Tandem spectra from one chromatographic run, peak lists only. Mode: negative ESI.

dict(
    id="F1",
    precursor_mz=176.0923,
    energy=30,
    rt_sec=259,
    Mz=[59.015],
    height=[100]
)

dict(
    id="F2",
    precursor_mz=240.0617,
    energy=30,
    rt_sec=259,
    Mz=[42.000],
    height=[100]
)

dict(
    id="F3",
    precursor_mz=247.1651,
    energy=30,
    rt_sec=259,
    Mz=[130.088],
    height=[100]
)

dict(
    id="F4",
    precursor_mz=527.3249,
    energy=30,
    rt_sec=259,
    Mz=[59.014, 130.088, 176.091],
    height=[42, 3, 100]
)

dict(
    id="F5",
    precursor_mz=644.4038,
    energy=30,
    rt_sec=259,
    Mz=[59.014, 176.092],
    height=[13, 100]
)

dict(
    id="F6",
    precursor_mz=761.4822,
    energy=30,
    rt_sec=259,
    Mz=[59.014, 176.092, 293.169],
    height=[4, 100, 15]
)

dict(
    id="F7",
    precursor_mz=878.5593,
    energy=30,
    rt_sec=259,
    Mz=[59.015, 176.092, 293.170, 410.250, 527.334],
    height=[2, 100, 46, 6, 6]
)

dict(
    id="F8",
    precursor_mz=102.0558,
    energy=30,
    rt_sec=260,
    Mz=[42.001],
    height=[100]
)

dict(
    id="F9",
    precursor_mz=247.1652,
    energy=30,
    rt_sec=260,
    Mz=[130.088],
    height=[100]
)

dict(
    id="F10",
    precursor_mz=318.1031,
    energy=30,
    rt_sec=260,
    Mz=[59.015, 157.036, 201.024],
    height=[100, 32, 63]
)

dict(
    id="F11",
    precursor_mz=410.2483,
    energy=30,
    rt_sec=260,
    Mz=[59.014, 102.053, 176.091],
    height=[100, 2, 16]
)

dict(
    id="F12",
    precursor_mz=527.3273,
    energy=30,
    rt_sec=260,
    Mz=[59.015, 176.093],
    height=[49, 100]
)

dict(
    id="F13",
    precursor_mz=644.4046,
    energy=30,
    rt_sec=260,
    Mz=[59.015, 176.093],
    height=[13, 100]
)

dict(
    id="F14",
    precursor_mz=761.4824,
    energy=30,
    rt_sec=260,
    Mz=[59.014, 176.092, 293.172],
    height=[4, 100, 17]
)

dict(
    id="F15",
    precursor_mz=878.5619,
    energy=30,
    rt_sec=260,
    Mz=[59.014, 176.092, 293.170, 410.245, 527.312, 527.328],
    height=[2, 100, 57, 7, 3, 6]
)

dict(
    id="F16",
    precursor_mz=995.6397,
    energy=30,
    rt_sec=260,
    Mz=[176.092, 293.170, 410.250, 525.650, 527.330, 644.408, 761.480],
    height=[67, 73, 12, 2, 100, 14, 5]
)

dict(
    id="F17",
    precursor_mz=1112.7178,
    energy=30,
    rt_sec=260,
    Mz=[176.092, 293.170, 410.248, 410.272, 527.332, 644.409, 761.483, 761.533, 878.539, 878.567],
    height=[39, 36, 9, 4, 89, 100, 43, 1, 5, 4]
)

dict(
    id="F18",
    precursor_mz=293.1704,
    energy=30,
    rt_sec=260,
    Mz=[59.015],
    height=[100]
)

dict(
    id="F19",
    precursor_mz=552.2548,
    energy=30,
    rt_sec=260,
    Mz=[59.012, 200.397, 201.022],
    height=[5, 3, 100]
)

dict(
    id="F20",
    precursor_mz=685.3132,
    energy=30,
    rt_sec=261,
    Mz=[217.004],
    height=[100]
)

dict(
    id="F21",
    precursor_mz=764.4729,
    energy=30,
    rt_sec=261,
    Mz=[60.994, 176.092, 177.095, 178.072, 178.099, 179.074, 179.098, 295.150],
    height=[7, 40, 39, 100, 19, 40, 6, 4]
)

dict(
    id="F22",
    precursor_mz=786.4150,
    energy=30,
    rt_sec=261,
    Mz=[109.042, 111.211, 201.026, 318.103],
    height=[5, 4, 100, 15]
)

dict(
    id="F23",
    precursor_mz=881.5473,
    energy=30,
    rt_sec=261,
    Mz=[60.993, 176.095, 177.091, 177.103, 178.072, 179.061, 179.073, 201.022, 293.171, 294.170, 295.150, 296.153, 412.225, 412.264, 529.295, 529.332],
    height=[6, 36, 18, 3, 100, 4, 20, 1, 13, 27, 15, 17, 6, 6, 7, 9]
)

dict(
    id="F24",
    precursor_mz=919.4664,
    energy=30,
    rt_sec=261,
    Mz=[217.003, 334.074, 451.148, 451.172],
    height=[100, 60, 6, 19]
)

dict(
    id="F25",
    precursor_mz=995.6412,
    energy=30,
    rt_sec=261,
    Mz=[176.091, 293.170, 410.245, 527.326, 644.409, 761.491],
    height=[70, 75, 15, 100, 26, 2]
)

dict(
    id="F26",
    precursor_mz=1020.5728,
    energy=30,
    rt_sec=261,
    Mz=[201.026, 293.173, 318.096, 435.183, 527.341, 552.238, 552.261, 644.401],
    height=[27, 17, 100, 24, 22, 9, 48, 20]
)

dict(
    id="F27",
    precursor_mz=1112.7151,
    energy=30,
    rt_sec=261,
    Mz=[176.092, 293.171, 410.246, 527.329, 527.369, 644.406, 761.483, 878.553, 878.580, 1112.715],
    height=[34, 29, 7, 100, 2, 82, 55, 2, 5, 2]
)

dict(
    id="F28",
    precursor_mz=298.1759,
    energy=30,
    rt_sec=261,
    Mz=[239.997, 240.240, 240.897, 241.072, 241.288, 243.171],
    height=[100, 80, 40, 80, 20, 60]
)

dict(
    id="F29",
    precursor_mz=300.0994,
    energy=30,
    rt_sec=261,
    Mz=[58.031, 127.034, 139.031, 198.064],
    height=[86, 25, 100, 32]
)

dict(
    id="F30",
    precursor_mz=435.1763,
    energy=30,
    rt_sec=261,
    Mz=[201.026],
    height=[100]
)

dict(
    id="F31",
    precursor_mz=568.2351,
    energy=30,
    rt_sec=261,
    Mz=[217.004],
    height=[100]
)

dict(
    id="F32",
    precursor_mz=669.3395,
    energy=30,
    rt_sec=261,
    Mz=[201.024, 217.007],
    height=[100, 9]
)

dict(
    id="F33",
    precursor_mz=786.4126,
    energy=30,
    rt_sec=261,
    Mz=[201.026, 318.102],
    height=[100, 28]
)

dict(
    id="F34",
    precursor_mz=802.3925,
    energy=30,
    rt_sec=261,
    Mz=[217.001, 334.086],
    height=[100, 10]
)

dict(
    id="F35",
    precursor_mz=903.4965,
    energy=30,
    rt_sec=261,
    Mz=[201.026, 318.102, 435.177],
    height=[100, 75, 6]
)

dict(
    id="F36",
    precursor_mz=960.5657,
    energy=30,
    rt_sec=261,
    Mz=[141.014, 258.097, 374.990, 492.256],
    height=[51, 100, 63, 58]
)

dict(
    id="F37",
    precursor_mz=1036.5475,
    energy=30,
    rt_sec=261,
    Mz=[176.094, 217.003, 334.085, 334.102, 451.148, 568.227],
    height=[12, 100, 48, 8, 39, 55]
)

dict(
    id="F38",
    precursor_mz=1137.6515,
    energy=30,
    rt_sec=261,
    Mz=[201.017, 201.027, 318.100, 435.188, 552.260, 552.286, 669.307, 669.347, 786.418],
    height=[15, 3, 41, 9, 51, 16, 6, 100, 32]
)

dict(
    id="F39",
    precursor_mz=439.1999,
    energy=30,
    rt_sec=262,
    Mz=[179.078],
    height=[100]
)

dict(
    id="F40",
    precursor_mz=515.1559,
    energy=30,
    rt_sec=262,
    Mz=[71.015, 111.008, 129.016, 279.062, 279.078, 455.124, 455.145],
    height=[10, 17, 42, 7, 20, 9, 100]
)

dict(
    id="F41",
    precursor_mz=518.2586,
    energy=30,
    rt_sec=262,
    Mz=[186.126, 201.086, 316.168, 488.205, 488.249, 488.273, 518.251],
    height=[10, 2, 15, 15, 57, 4, 100]
)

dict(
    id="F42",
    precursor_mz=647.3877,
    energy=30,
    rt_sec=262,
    Mz=[60.995, 178.070],
    height=[27, 100]
)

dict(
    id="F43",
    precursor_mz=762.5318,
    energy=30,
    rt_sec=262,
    Mz=[59.014, 176.092, 177.094, 293.168, 294.170],
    height=[3, 100, 20, 7, 6]
)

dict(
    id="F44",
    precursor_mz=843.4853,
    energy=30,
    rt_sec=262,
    Mz=[141.014, 176.099, 258.095, 374.990, 375.176],
    height=[100, 2, 53, 11, 5]
)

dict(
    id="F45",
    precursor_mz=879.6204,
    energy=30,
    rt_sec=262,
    Mz=[59.013, 176.091, 177.095, 293.169, 294.173, 410.246, 411.248, 527.333, 528.327],
    height=[2, 100, 20, 47, 14, 4, 4, 4, 5]
)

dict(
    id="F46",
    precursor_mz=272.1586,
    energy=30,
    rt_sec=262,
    Mz=[59.015, 130.087],
    height=[46, 100]
)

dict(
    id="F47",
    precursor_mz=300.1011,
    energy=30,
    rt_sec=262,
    Mz=[58.027, 58.032, 72.011, 91.022, 112.009, 126.022, 127.034, 130.085, 139.033, 156.063, 198.070, 241.065, 258.089],
    height=[10, 67, 17, 12, 7, 44, 96, 7, 62, 25, 78, 46, 100]
)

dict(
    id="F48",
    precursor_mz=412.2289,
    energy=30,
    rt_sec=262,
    Mz=[59.017, 60.993, 116.071, 250.799, 250.996, 251.221, 251.741, 252.302, 252.866, 252.889, 253.163, 253.727, 254.013, 254.302, 254.896, 255.848],
    height=[11, 100, 7, 66, 22, 77, 44, 99, 11, 22, 50, 83, 22, 17, 33, 44]
)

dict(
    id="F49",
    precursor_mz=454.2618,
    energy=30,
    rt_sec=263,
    Mz=[186.082],
    height=[100]
)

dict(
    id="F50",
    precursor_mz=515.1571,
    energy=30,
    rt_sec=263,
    Mz=[45.994, 57.037, 59.013, 111.009, 111.046, 129.018, 149.042, 171.024, 193.070, 261.062, 279.067, 323.091, 455.144],
    height=[2, 4, 4, 18, 4, 54, 8, 18, 6, 13, 13, 5, 100]
)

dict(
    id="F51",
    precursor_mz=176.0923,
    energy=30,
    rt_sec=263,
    Mz=[59.016],
    height=[100]
)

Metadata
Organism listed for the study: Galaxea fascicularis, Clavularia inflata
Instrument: ABI Sciex 6600 TripleTOF
Material: whole coral holobiont
Method: HILIC, negative mode
Treatment: control (27 °C)
Time: 72 h
Sample: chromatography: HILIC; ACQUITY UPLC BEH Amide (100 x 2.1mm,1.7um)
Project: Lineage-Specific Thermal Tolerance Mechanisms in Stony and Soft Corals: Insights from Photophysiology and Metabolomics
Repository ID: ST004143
